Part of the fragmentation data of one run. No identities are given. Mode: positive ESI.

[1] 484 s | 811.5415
184.073:0.52, 217.019:0.38, 262.252:0.05, 613.615:0.05, 617.509:1.00, 628.594:0.07, 631.620:0.25, 649.632:0.04, 752.584:0.20, 787.663:0.08, 793.674:0.53, 809.655:0.09

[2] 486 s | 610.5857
59.063:0.31, 221.083:0.12, 266.992:0.15, 281.051:0.08, 283.262:0.08, 283.271:0.04, 311.259:0.15, 311.294:0.09, 313.280:0.19, 337.268:0.18, 339.286:0.26, 355.073:0.44, 416.206:0.23, 416.226:0.04, 552.397:0.05, 552.422:0.07, 575.506:1.00, 593.502:0.05, 610.585:0.67

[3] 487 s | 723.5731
59.062:0.02, 103.088:0.01, 217.018:0.01, 313.277:0.02, 321.212:0.01, 322.209:0.01, 339.286:0.03, 417.315:0.01, 426.320:0.10, 478.258:0.01, 554.315:0.01, 576.503:0.01, 582.547:0.01, 608.569:0.15, 617.508:0.02, 663.448:0.01, 663.496:0.01, 664.430:0.01, 664.486:0.01, 723.583:1.00

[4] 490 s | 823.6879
640.601:0.50, 764.593:1.00

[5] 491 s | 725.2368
59.062:0.16, 195.032:0.07, 427.008:0.07, 427.065:0.01, 448.997:0.01, 542.481:0.04, 542.495:0.05, 603.034:0.09, 621.040:0.12, 643.499:0.07, 643.529:0.22, 646.991:0.02, 665.013:0.03, 666.465:0.01, 666.487:0.01, 725.230:1.00

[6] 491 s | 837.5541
184.072:0.12, 217.017:0.15, 643.525:0.64, 653.592:0.05, 654.608:0.44, 777.597:0.11, 778.603:1.00, 823.660:0.12, 824.673:0.10, 825.661:0.05, 835.664:0.06

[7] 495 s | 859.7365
184.074:0.15, 801.686:1.00, 859.735:0.18

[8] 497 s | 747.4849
184.073:0.22, 217.018:0.87, 553.461:0.78, 606.560:0.07, 747.487:1.00

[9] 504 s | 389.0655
116.968:0.26, 195.036:1.00, 371.055:0.20, 389.065:0.08

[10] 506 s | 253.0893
59.063:0.47, 116.968:0.71, 134.979:0.06, 195.036:1.00, 253.090:0.12

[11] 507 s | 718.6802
59.064:0.12, 86.095:0.02, 184.074:0.17, 195.049:0.03, 577.517:0.03, 603.535:0.03, 654.607:0.05, 718.681:1.00

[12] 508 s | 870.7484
184.074:0.05, 632.634:0.04, 794.691:0.10, 812.617:0.42, 837.674:0.03, 838.683:0.03, 870.748:1.00

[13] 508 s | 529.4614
147.044:0.15, 165.055:0.26, 203.106:0.12, 221.117:0.27, 259.167:0.34, 277.181:0.05, 335.128:0.05, 335.198:0.02, 335.219:0.03, 411.038:0.01, 469.069:0.03, 473.398:0.23, 529.458:1.00

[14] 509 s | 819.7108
184.073:0.19, 185.076:0.05, 186.077:0.04, 760.584:0.03, 761.591:0.31, 778.616:0.02, 801.682:0.10, 815.702:0.12, 819.709:1.00

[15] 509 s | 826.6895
184.073:0.43, 654.616:0.13, 778.605:0.31, 815.696:1.00, 816.706:0.08

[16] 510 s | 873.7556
184.073:0.14, 815.700:1.00, 873.751:0.15

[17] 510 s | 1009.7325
184.073:0.11, 815.699:1.00, 1009.728:0.22

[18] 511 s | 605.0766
217.018:1.00, 252.265:0.05, 264.269:0.71, 265.271:0.09, 282.279:0.13, 411.047:0.88, 586.598:0.07, 587.059:0.05, 587.588:0.04

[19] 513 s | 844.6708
184.074:0.15, 195.036:0.11, 196.039:0.03, 786.599:0.43, 826.701:0.03, 837.681:0.03, 844.672:1.00

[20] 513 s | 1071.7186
184.074:0.10, 681.657:0.06, 837.695:0.10, 838.674:0.06, 876.689:0.19, 877.686:1.00, 901.696:0.06, 1011.630:0.17, 1011.664:0.13, 1013.748:0.06, 1071.712:0.74

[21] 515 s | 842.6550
184.073:1.00, 185.077:0.11, 195.036:0.80, 630.619:0.07, 784.583:0.39, 824.700:0.16, 842.643:0.57

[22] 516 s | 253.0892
59.063:0.45, 116.968:0.70, 134.979:0.06, 195.037:1.00, 253.090:0.11

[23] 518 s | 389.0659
116.968:0.25, 195.036:1.00, 371.055:0.19, 389.066:0.06

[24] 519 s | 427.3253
104.108:0.02, 104.994:0.01, 146.868:0.01, 148.889:0.03, 162.947:0.15, 166.068:0.02, 184.079:0.03, 195.033:0.02, 222.022:0.03, 232.985:0.02, 232.995:0.03, 233.008:0.02, 264.269:0.13, 308.211:0.02, 308.226:0.03, 324.323:0.02, 418.321:0.28, 418.831:0.02, 427.328:1.00

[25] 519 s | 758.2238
147.067:0.01, 184.073:0.14, 207.030:0.01, 221.081:0.03, 266.998:0.01, 281.052:0.16, 299.065:0.02, 324.989:0.01, 326.964:0.03, 341.017:0.06, 355.069:0.05, 359.033:0.01, 415.038:0.06, 429.089:0.08, 475.003:0.01, 503.108:0.14, 758.221:1.00

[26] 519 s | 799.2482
59.063:0.09, 184.072:0.08, 217.018:0.40, 411.044:1.00, 587.058:0.09, 605.073:0.25, 799.248:0.87

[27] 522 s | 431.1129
116.968:0.15, 195.036:0.66, 237.083:1.00, 431.116:0.07

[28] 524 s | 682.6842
59.062:0.12, 264.262:0.05, 265.271:0.03, 367.333:0.02, 369.351:0.02, 553.336:0.02, 601.627:0.04, 609.385:0.04, 619.623:0.27, 637.610:0.02, 637.635:0.10, 647.549:0.02, 647.578:0.04, 664.625:0.04, 665.454:0.08, 665.486:0.02, 680.504:0.02, 682.681:1.00

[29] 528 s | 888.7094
59.062:0.06, 195.036:0.21, 253.090:1.00, 694.682:0.12, 830.711:0.13

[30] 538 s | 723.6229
59.062:0.10, 580.370:0.10, 608.570:0.20, 632.640:0.08, 706.502:1.00, 723.622:0.66

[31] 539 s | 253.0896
59.063:0.43, 116.968:0.62, 134.978:0.07, 195.037:1.00, 253.092:0.09

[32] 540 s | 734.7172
59.062:0.09, 184.073:0.19, 250.260:0.01, 264.268:0.01, 268.300:0.02, 383.349:0.01, 435.348:0.05, 437.364:0.07, 463.383:0.05, 478.365:0.01, 519.437:0.03, 547.475:0.04, 573.498:0.03, 601.527:0.05, 617.630:0.02, 619.609:0.02, 627.290:0.02, 635.649:0.05, 635.691:0.04, 654.617:0.02, 658.650:0.05, 674.641:0.02, 675.640:0.02, 734.714:1.00

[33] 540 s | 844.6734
116.968:0.05, 184.073:0.29, 195.036:1.00, 632.628:0.05, 786.597:0.10

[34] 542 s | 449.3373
59.063:1.00, 195.037:0.18, 196.040:0.09, 197.042:0.07, 253.089:0.05, 255.105:0.05, 272.974:0.05, 449.338:0.79

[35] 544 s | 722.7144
59.063:0.14, 264.271:0.01, 278.285:0.01, 369.351:0.01, 607.566:0.03, 646.650:0.04, 664.653:0.01, 704.691:0.01, 705.500:0.04, 722.714:1.00

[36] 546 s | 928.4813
59.063:0.03, 253.090:0.01, 723.662:0.01, 734.570:0.01, 745.653:0.03, 843.403:0.01, 843.431:0.02, 869.641:0.17, 870.423:0.03, 870.698:0.02, 893.654:0.01, 901.468:0.11, 911.729:0.01, 928.479:1.00

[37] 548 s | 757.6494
59.062:0.06, 184.073:0.13, 185.074:0.01, 484.361:0.01, 550.485:0.01, 552.505:0.04, 577.552:0.01, 579.530:0.01, 672.631:0.09, 672.671:0.01, 674.646:0.01, 675.610:0.02, 675.649:0.05, 676.706:0.01, 699.493:0.04, 699.522:0.02, 699.535:0.01, 722.627:0.01, 739.588:0.01, 757.643:1.00

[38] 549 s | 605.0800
217.019:0.97, 411.048:1.00, 605.083:0.19

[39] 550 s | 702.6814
59.062:0.24, 133.094:0.11, 189.166:0.11, 317.212:0.18, 369.346:0.68, 446.354:0.16, 604.528:0.22, 685.498:0.10, 685.547:0.42, 685.575:0.15, 686.644:1.00, 686.677:0.07, 702.676:0.63

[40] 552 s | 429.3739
59.062:0.02, 109.101:0.01, 116.968:0.02, 137.132:0.01, 149.095:0.02, 163.110:0.05, 165.092:0.21, 175.112:0.01, 177.091:0.04, 177.121:0.02, 191.106:0.04, 195.034:0.07, 203.141:0.01, 205.126:0.03, 215.139:0.01, 219.136:0.04, 233.155:0.01, 235.072:0.02, 247.169:0.01, 268.261:0.02, 268.949:0.01, 298.957:0.01, 303.225:0.02, 303.240:0.01, 309.181:0.01, 317.244:0.01, 329.009:0.03, 353.040:0.01, 353.057:0.01, 371.051:0.20, 383.333:0.03, 401.331:0.01, 401.353:0.01, 401.386:0.01, 411.368:0.02, 429.374:1.00

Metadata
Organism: Homo sapiens
Run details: clinical group: bipolar disorder; method: positive mode QTOF; material: fasted plasma
Data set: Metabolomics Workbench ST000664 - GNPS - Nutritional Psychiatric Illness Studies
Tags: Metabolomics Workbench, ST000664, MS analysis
